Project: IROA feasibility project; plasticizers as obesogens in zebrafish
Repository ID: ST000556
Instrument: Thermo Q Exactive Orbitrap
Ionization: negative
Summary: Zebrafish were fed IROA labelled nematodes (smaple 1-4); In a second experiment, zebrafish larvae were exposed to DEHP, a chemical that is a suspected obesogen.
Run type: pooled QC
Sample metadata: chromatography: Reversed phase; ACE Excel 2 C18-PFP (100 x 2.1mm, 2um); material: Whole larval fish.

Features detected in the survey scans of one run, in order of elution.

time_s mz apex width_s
131 246.970 1.3e4 3
131 227.020 1.6e4 1
131 290.933 1.2e4 1
132 162.982 2.9e4 8
132 310.931 1.6e4 4
132 103.040 1.3e4 10
132 92.007 5.1e4 13
132 118.015 3.8e4 40
132 246.944 1.9e4 2
133 93.008 2.6e4 30
133 98.024 2.0e4 1
133 179.002 5.9e4 4
133 163.007 5.4e4 4
133 80.974 4.6e4 10
133 193.017 4.5e4 4
133 84.009 3.4e4 47
133 126.987 2.2e4 2
133 119.017 1.8e4 3
133 148.991 1.8e4 2
133 127.015 1.6e4 2
133 79.957 1.5e4 2
133 191.002 1.2e4 3
133 89.075 9.1e4 2
133 209.012 6.2e4 4
133 287.063 5.3e4 3
133 257.052 4.2e4 3
133 94.980 4.0e4 4
133 246.990 3.4e4 4
133 338.971 3.2e4 4
133 382.960 2.6e4 4
133 178.949 2.1e4 8
133 222.958 1.7e4 2
133 248.960 1.5e4 3
133 243.036 1.4e4 1
133 118.966 1.3e4 3
133 154.966 1.3e4 1
133 88.901 8.0e4 2
133 75.008 7.1e4 6
133 91.022 4.9e4 3
133 203.000 3.3e4 4
133 147.012 2.7e4 3
133 178.977 2.3e4 3
133 112.955 1.7e4 2
133 331.053 1.5e4 2
133 149.009 9.4e4 4
133 168.981 8.6e4 4
133 240.928 5.5e4 261
133 103.003 4.5e4 5
133 125.950 4.1e4 4
133 103.014 3.7e4 19
133 198.074 3.4e4 3
133 113.989 3.3e4 12
133 152.978 2.6e4 6
133 82.971 2.6e4 5
133 95.952 2.4e4 2
133 170.942 2.2e4 8
133 111.971 2.0e4 2
133 237.002 1.8e4 2
133 237.025 1.5e4 3
133 118.980 1.3e4 1
134 277.000 9.8e4 4
134 138.971 9.7e4 4
134 194.927 6.6e4 3
134 77.006 5.6e4 3
134 133.014 5.3e4 5
134 83.024 4.6e4 16
134 140.986 3.6e4 5
134 294.980 2.9e4 4
134 260.046 2.5e4 2
134 152.986 2.4e4 2
134 199.028 2.0e4 2
134 277.033 1.9e4 2
134 176.961 1.7e4 3
134 106.981 1.6e4 3
134 166.966 1.4e4 2
134 105.019 5.3e4 5
134 114.019 2.3e4 5
134 198.894 1.9e4 2
134 101.007 1.5e4 5
134 80.965 1.5e4 3
134 103.022 5.0e4 3
134 90.985 2.2e4 3
134 115.015 1.4e4 9
134 204.986 3.4e4 3
134 89.024 3.4e4 4
135 189.020 5.6e4 4
135 211.002 3.0e4 3
135 224.963 2.3e4 3
135 156.963 1.8e4 3
135 298.916 1.7e4 6
135 304.914 2.7e4 7
135 272.972 1.7e4 2
136 143.014 2.1e4 1
136 302.898 1.3e4 6
136 88.899 8.6e4 5
136 226.928 1.3e4 5
136 102.019 1.2e4 1
136 239.020 1.1e4 3
137 227.020 1.2e4 3
138 100.988 4.6e4 3
